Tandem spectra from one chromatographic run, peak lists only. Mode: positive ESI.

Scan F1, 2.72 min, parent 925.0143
(677.9719, 50)
(789.9909, 44)
(790.9985, 39)
(922.0117, 1000)
(923.0136, 339)

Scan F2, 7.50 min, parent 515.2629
(184.0741, 138)
(487.2670, 52)
(515.2607, 1000)

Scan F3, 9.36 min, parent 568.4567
(295.2240, 1000)
(296.2275, 181)
(297.2317, 43)
(311.2955, 80)
(368.3489, 162)
(369.3535, 42)

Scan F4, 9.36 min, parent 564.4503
(241.1118, 84)
(273.1374, 81)
(283.1940, 119)
(292.2172, 82)
(293.1750, 105)
(295.2241, 1000)
(301.2123, 122)
(311.1884, 191)
(329.1987, 189)
(347.2090, 157)
(428.3341, 102)
(428.8320, 78)
(453.2869, 141)
(467.3030, 107)

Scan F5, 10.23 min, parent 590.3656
(280.1553, 104)
(332.2215, 173)
(460.2242, 178)
(461.2297, 109)
(530.3416, 160)
(531.2359, 115)
(531.3536, 123)
(533.2536, 1000)
(534.2551, 213)
(590.3672, 334)

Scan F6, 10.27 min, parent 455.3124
(455.3114, 1000)

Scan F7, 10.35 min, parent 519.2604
(251.0468, 15)
(307.1064, 19)
(363.1729, 17)
(479.3148, 32)
(517.3539, 27)
(519.2604, 1000)

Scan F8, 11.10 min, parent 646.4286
(223.0976, 49)
(234.1476, 175)
(241.1050, 57)
(262.1412, 101)
(280.1536, 164)
(474.2830, 98)
(475.2845, 51)
(534.3017, 175)
(586.4056, 179)
(587.4125, 62)
(646.4288, 1000)

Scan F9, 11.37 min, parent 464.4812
(446.4755, 48)
(464.4817, 1000)

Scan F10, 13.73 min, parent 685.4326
(685.4340, 1000)

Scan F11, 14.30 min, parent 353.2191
(124.0879, 180)
(148.0865, 357)
(149.0882, 44)
(230.1398, 1000)
(231.1414, 141)
(270.0591, 70)
(296.2917, 44)

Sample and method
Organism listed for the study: Homo sapiens
Mass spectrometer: maXis
Title: Mattress Dust
Repository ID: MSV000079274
